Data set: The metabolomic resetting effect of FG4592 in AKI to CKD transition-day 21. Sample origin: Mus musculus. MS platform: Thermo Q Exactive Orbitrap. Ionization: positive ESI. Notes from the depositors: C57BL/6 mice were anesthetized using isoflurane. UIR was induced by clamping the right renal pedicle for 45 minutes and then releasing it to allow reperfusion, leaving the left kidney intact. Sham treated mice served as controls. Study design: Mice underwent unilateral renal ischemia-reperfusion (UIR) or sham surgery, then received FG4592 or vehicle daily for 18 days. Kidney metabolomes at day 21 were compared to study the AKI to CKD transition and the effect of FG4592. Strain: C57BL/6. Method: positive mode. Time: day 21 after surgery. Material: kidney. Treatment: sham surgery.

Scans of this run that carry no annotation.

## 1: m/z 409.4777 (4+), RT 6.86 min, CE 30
[120.0809,100%],
[129.1022,28%],
[130.0498,13%],
[147.0764,12%],
[226.1182,14%],
[240.1336,9%],
[249.1227,16%],
[277.1185,12%],
[337.1490,10%],
[453.2456,9%]

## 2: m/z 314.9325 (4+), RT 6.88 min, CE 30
[92.6736,14%],
[110.0715,18%],
[129.1023,49%],
[130.0860,44%],
[147.1127,45%],
[169.1334,53%],
[194.0812,100%],
[197.1287,17%],
[234.6187,12%],
[358.6761,16%]

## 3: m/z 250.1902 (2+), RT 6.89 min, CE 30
[62.0608,26%],
[76.0762,17%],
[102.0916,100%],
[116.1071,81%],
[123.1169,67%],
[231.0976,46%],
[232.1015,22%],
[250.1916,42%],
[302.1958,33%],
[316.2115,54%]

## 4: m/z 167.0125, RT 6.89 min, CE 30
[84.9601,32%],
[102.9704,9%],
[120.0808,100%],
[120.9810,6%],
[121.0842,15%],
[143.9966,4%],
[149.0232,35%]

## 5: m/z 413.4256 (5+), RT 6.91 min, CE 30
[209.0920,52%],
[213.0867,99%],
[217.0814,63%],
[226.1183,100%],
[230.1495,61%],
[312.1548,50%],
[445.3130,53%],
[456.2083,58%],
[573.4118,50%],
[835.5014,93%]

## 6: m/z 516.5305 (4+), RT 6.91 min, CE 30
[213.0867,38%],
[217.0815,47%],
[226.1183,54%],
[230.1494,36%],
[244.1289,33%],
[573.4137,34%],
[585.2508,100%],
[586.2532,34%],
[835.5016,52%],
[836.5056,30%]

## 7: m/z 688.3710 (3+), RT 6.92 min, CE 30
[213.0869,81%],
[226.1182,100%],
[244.1288,45%],
[312.1555,42%],
[445.3149,25%],
[528.2278,28%],
[573.4073,38%],
[835.5001,49%],
[846.4732,34%],
[1064.6486,30%]

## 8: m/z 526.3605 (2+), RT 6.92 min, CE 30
[84.0813,10%],
[102.0916,100%],
[123.1168,13%],
[129.1020,7%],
[144.1018,27%],
[184.1694,14%],
[202.1075,7%],
[302.1958,12%],
[375.7669,8%],
[526.3613,6%]

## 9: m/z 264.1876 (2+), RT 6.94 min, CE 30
[62.0607,15%],
[81.0703,18%],
[87.0445,36%],
[102.0916,100%],
[123.1169,72%],
[144.1018,82%],
[193.1384,12%],
[264.1880,26%],
[302.1959,48%],
[344.2062,31%]

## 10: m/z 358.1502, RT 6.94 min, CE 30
[118.0864,100%],
[241.0717,14%],
[358.1508,5%]

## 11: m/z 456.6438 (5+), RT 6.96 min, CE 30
[201.0871,31%],
[209.0915,43%],
[213.0864,100%],
[226.1180,99%],
[240.1347,33%],
[247.0751,31%],
[544.2088,35%],
[561.3531,31%],
[585.2526,32%],
[906.9981,32%]

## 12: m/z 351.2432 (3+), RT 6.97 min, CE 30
[74.0973,33%],
[86.0967,38%],
[102.0916,100%],
[120.0808,39%],
[123.1169,46%],
[159.0764,55%],
[166.0867,31%],
[193.1388,31%],
[202.1076,47%],
[235.1087,38%]
